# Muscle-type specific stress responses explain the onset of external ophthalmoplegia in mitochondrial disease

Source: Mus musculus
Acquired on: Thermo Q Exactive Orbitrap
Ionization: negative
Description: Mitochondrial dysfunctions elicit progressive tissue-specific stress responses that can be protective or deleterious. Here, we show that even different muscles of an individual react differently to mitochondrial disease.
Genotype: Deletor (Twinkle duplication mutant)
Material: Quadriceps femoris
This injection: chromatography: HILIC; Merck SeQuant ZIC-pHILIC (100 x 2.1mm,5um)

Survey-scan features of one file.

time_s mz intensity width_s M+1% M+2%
130 165.041 1.1e6 13 - -
130 173.118 7.6e5 12 - -
130 177.092 7.0e5 14 - -
130 178.067 5.3e5 9 - -
130 163.105 4.9e5 8 - -
131 143.108 1.7e6 12 - -
131 223.134 1.7e6 14 - -
131 250.940 3.6e5 9 - -
131 179.072 3.0e5 15 - -
132 142.100 3.8e6 9 - -
132 242.176 1.9e6 8 - -
132 185.118 1.7e6 8 - -
132 285.207 1.2e6 9 - -
132 187.098 1.0e6 7 - -
132 164.113 9.2e5 9 - -
132 201.150 7.9e5 8 - -
132 288.254 3.8e5 12 - -
132 135.066 3.1e5 16 - -
133 142.602 7.9e5 8 - -
133 321.044 4.0e5 5 - -
134 215.129 2.8e5 7 - -
134 367.883 2.8e5 14 - -
136 514.285 4.7e5 13 - -
136 237.125 4.5e5 23 - -
137 129.092 8.3e5 9 - -
137 321.095 5.9e5 9 - -
137 135.971 3.9e5 10 - -
138 171.103 3.5e6 17 - -
138 145.087 1.0e6 7 - -
138 195.103 9.8e5 13 - -
138 197.097 6.1e5 15 - -
138 297.092 5.4e5 8 - -
138 100.002 4.6e5 19 - -
139 140.978 1.2e6 69 - -
139 260.223 4.2e5 7 - -
140 175.098 7.3e5 7 - -
141 271.192 1.4e6 9 - -
141 173.082 4.8e5 8 - -
143 61.006 8.6e6 14 - -
143 135.092 4.6e6 7 - -
143 129.056 3.7e6 5 - -
143 211.055 2.8e6 7 - -
143 60.987 1.4e6 7 - -
143 135.594 9.5e5 7 - -
143 172.106 4.2e5 13 - -
144 59.014 3.4e6 71 - -
144 60.996 2.6e6 5 - -
144 300.182 9.0e5 7 - -
144 153.019 7.1e5 8 - -
144 163.061 4.3e5 21 - -
144 181.087 3.3e5 7 - -
144 203.093 2.7e5 8 - -
145 165.056 2.6e6 7 - -
145 60.988 2.1e6 10 - -
145 188.039 1.3e6 7 - -
145 174.059 1.1e6 3 - -
145 157.105 6.7e5 7 - -
145 199.098 6.5e5 8 - -
145 183.103 5.2e5 12 - -
145 407.281 4.6e5 5 - -
145 127.077 3.6e5 7 - -
145 215.093 2.9e5 12 - -
146 60.981 7.4e6 6 - -
146 128.084 4.3e6 6 - -
146 121.077 3.9e6 5 - -
146 115.077 2.7e6 5 - -
146 243.160 2.1e6 5 - -
146 157.087 1.9e6 7 - -
146 190.145 1.9e6 6 - -
146 143.071 1.6e6 6 - -
146 149.061 1.4e6 5 - -
146 257.176 1.4e6 5 - -
146 150.098 1.1e6 5 - -
146 185.082 9.2e5 6 - -
146 101.061 8.4e5 9 - -
146 99.009 7.9e5 5 - -
146 143.090 7.1e5 5 - -
146 173.118 6.0e5 6 - -
146 169.087 4.5e5 9 - -
146 288.091 3.9e5 5 - -
146 172.098 3.1e5 5 - -
147 190.055 3.4e6 5 - -
147 131.071 2.3e6 5 - -
147 135.045 1.9e6 5 - -
147 114.069 1.3e6 5 - -
147 229.145 1.2e6 6 - -
147 115.040 8.5e5 9 - -
147 227.140 5.2e5 7 - -
147 116.072 4.2e5 10 - -
147 161.119 2.2e5 10 - -
148 124.002 1.2e6 72 - -
148 151.040 6.7e5 14 - -
148 129.017 3.1e5 40 - -
150 56.996 6.2e6 58 - -
152 122.968 6.4e6 35 - -
152 91.040 5.3e5 62 - -
152 135.971 3.6e5 16 - -
153 80.965 5.8e5 48 - -
153 103.041 5.7e5 14 - -
154 117.056 1.1e6 16 - -
